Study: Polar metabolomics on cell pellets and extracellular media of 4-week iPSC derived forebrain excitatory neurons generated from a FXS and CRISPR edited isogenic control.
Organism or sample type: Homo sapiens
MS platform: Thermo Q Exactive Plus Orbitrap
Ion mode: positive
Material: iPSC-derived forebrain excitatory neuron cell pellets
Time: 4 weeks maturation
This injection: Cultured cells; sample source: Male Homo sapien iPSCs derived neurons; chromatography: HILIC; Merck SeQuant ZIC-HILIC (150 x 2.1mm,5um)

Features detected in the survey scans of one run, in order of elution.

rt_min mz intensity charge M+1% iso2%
1.45 772.273 3.0e4 - - -
1.48 167.107 3.6e4 - - -
1.48 253.191 2.7e4 - - -
1.50 209.165 3.0e4 - - -
1.52 234.918 6.0e4 - - -
1.55 377.229 3.7e4 - - -
1.55 328.296 3.5e4 - - -
1.55 151.112 3.2e4 - - -
1.55 421.173 2.8e4 - - -
1.57 392.288 3.9e4 - - -
1.57 133.101 3.9e4 - - -
1.57 83.050 3.7e4 - - -
1.57 174.077 3.3e4 - - -
1.60 156.991 5.2e4 - - -
1.60 179.118 3.8e4 - - -
1.60 96.064 3.7e4 - - -
1.60 150.027 3.7e4 - - -
1.62 220.119 5.8e4 - - -
1.62 128.090 4.3e4 - - -
1.62 186.149 4.1e4 - - -
1.62 171.077 4.1e4 - - -
1.62 192.077 3.8e4 - - -
1.62 71.061 3.7e4 - - -
1.62 238.180 3.3e4 - - -
1.64 96.056 1.3e5 - - -
1.64 99.067 1.3e5 - - -
1.64 161.082 1.0e5 - - -
1.64 141.077 9.5e4 - - -
1.64 189.114 8.3e4 - - -
1.64 173.082 5.7e4 - - -
1.64 168.946 5.7e4 - - -
1.64 236.073 4.5e4 - - -
1.64 132.121 3.1e4 - - -
1.64 232.170 2.9e4 - - -
1.67 134.071 1.8e5 - - -
1.67 165.077 1.3e5 - - -
1.67 82.066 1.0e5 - - -
1.67 214.144 9.1e4 - - -
1.67 113.091 8.2e4 - - -
1.67 142.098 8.0e4 - - -
1.67 121.076 8.0e4 - - -
1.67 81.070 5.3e4 - - -
1.67 111.075 5.0e4 - - -
1.67 218.104 4.9e4 - - -
1.67 157.134 4.6e4 - - -
1.67 166.123 4.6e4 - - -
1.67 172.112 4.5e4 - - -
1.67 183.088 4.4e4 - - -
1.67 153.114 4.1e4 - - -
1.67 265.155 3.9e4 - - -
1.67 340.394 3.8e4 - - -
1.67 119.090 3.6e4 - - -
1.67 551.632 3.4e4 - - -
1.67 244.933 3.3e4 - - -
1.67 105.034 3.2e4 - - -
1.69 151.098 3.2e5 - - -
1.69 130.123 2.4e5 - - -
1.69 87.056 1.9e5 - - -
1.69 150.103 1.9e5 - - -
1.69 75.056 1.6e5 - - -
1.69 145.097 1.3e5 - - -
1.69 153.077 1.3e5 - - -
1.69 185.201 1.1e5 - - -
1.69 141.102 1.0e5 - - -
1.69 178.109 8.0e4 - - -
1.69 139.062 6.2e4 - - -
1.69 146.118 6.1e4 - - -
1.69 232.119 5.1e4 - - -
1.69 197.104 4.8e4 - - -
1.69 137.090 4.6e4 - - -
1.69 201.113 4.1e4 - - -
1.69 194.129 4.0e4 - - -
1.69 185.129 3.7e4 - - -
1.69 230.139 3.5e4 - - -
1.69 191.129 3.5e4 - - -
1.69 192.113 3.4e4 - - -
1.69 170.129 3.4e4 - - -
1.69 208.119 3.3e4 - - -
1.69 252.159 3.2e4 - - -
1.69 86.072 3.2e4 - - -
1.69 198.088 3.1e4 - - -
1.69 105.070 3.0e4 - - -
1.69 222.149 3.0e4 - - -
1.72 128.954 8.6e5 - - -
1.72 179.093 1.9e5 - - -
1.72 167.093 1.8e5 - - -
1.72 135.067 1.4e5 - - -
1.72 126.103 1.3e5 - - -
1.72 177.114 1.3e5 - - -
1.72 168.113 1.1e5 - - -
1.72 123.075 7.5e4 - - -
1.72 204.124 6.8e4 - - -
1.72 194.104 4.8e4 - - -
1.72 126.078 4.6e4 - - -
1.72 113.083 4.2e4 - - -
1.72 184.133 4.0e4 - - -
1.72 133.106 3.9e4 - - -
1.72 209.129 3.8e4 - - -
1.72 126.075 3.5e4 - - -
1.72 200.093 3.2e4 - - -
1.72 144.113 3.1e4 - - -
1.74 141.085 4.7e4 - - -
1.74 158.093 3.9e4 - - -
1.74 142.159 3.7e4 - - -
1.74 113.046 3.3e4 - - -
1.74 172.146 3.0e4 - - -
1.76 84.056 1.7e5 - - -
1.76 102.067 1.3e5 - - -
1.76 139.098 1.3e5 - - -
1.76 142.061 8.2e4 - - -
1.76 144.077 7.0e4 - - -
1.76 149.096 4.0e4 - - -
1.76 152.093 3.7e4 - - -
1.76 192.124 3.2e4 - - -
1.79 138.103 1.7e5 - - -
1.79 85.040 1.3e5 - - -
1.79 87.092 1.1e5 - - -
1.79 178.098 1.0e5 - - -
1.79 187.098 7.3e4 - - -
1.79 74.080 6.6e4 - - -
1.79 88.051 5.8e4 - - -
1.79 214.108 4.3e4 - - -
1.79 190.098 3.7e4 - - -
1.79 214.217 3.5e4 - - -
1.81 250.051 3.5e5 - - -
1.81 175.098 2.3e5 - - -
1.81 148.087 2.0e5 - - -
1.81 211.181 2.0e5 - - -
1.81 150.066 9.2e4 - - -
1.84 260.072 2.4e5 - - -
1.84 267.174 1.8e5 - - -
1.84 191.093 1.0e5 - - -
1.86 339.290 3.1e5 1 25 -
1.86 361.274 2.3e5 - - -
1.86 363.290 2.3e5 - - -
1.86 194.085 2.2e5 - - -
1.86 337.274 1.5e5 - - -
1.88 814.559 7.0e5 1 54 21
1.88 838.560 6.5e5 1 50 -
1.88 223.119 4.4e5 - - -
1.88 906.605 3.7e5 1 45 -
1.88 577.520 2.4e5 1 35 -
1.88 224.112 1.8e5 - - -
1.88 836.544 1.7e5 1 59 -
1.88 862.559 1.4e5 - - -
1.88 193.109 1.3e5 - - -
1.88 179.126 1.0e5 - - -
1.91 904.591 7.1e5 1 48 -
1.91 629.551 6.8e5 1 48 -
1.91 790.561 5.7e5 1 37 58
1.91 788.545 4.7e5 1 45 -
1.91 762.530 3.9e5 1 59 34
1.91 625.520 3.7e5 1 42 -
1.91 887.564 2.5e5 1 77 -
1.91 601.520 2.1e5 - - -
1.91 998.289 2.0e5 - - -
1.91 902.575 2.0e5 1 53 -
1.91 889.579 1.7e5 1 80 -
1.91 810.528 1.7e5 - - -
1.91 219.175 1.7e5 - - -
1.91 599.504 1.7e5 - - -
1.91 575.504 1.6e5 - - -
1.91 603.535 1.5e5 - - -
1.91 878.575 1.5e5 - - -
1.93 708.512 7.2e5 1 45 -
1.93 779.231 6.6e5 1 45 -
1.93 726.542 5.5e5 - - -
1.93 780.590 5.2e5 - - -
1.93 686.181 4.8e5 - - -
1.93 538.520 4.1e5 1 38 -
1.93 81.505 3.3e5 - - -
1.93 429.373 3.3e5 - - -
1.93 613.163 3.1e5 - - -
1.93 566.551 2.5e5 - - -
1.93 545.457 2.4e5 - - -
1.93 779.577 2.3e5 - - -
1.93 549.452 2.3e5 - - -
1.93 614.160 2.1e5 - - -
1.93 493.389 1.7e5 - - -
1.93 73.717 1.7e5 - - -
1.93 748.528 1.6e5 - - -
1.93 776.559 1.5e5 - - -
1.93 548.541 1.4e5 - - -
1.93 532.441 1.3e5 - - -
1.93 78.023 1.1e5 - - -
1.96 223.064 8.3e5 - - -
1.96 796.584 8.2e5 - - -
1.96 754.573 7.7e5 - - -
1.96 794.569 7.3e5 1 46 -
1.96 760.200 5.8e5 1 61 -
1.96 297.083 4.9e5 - - -
1.96 740.523 4.4e5 1 57 -
1.96 612.164 4.2e5 - - -
1.96 687.182 4.2e5 1 68 -
1.96 81.618 4.0e5 - - -
1.96 742.537 3.9e5 - - -
1.96 322.078 3.6e5 - - -
1.96 114.074 3.5e5 - - -
1.96 519.139 2.7e5 - - -
1.96 832.584 2.7e5 - - -
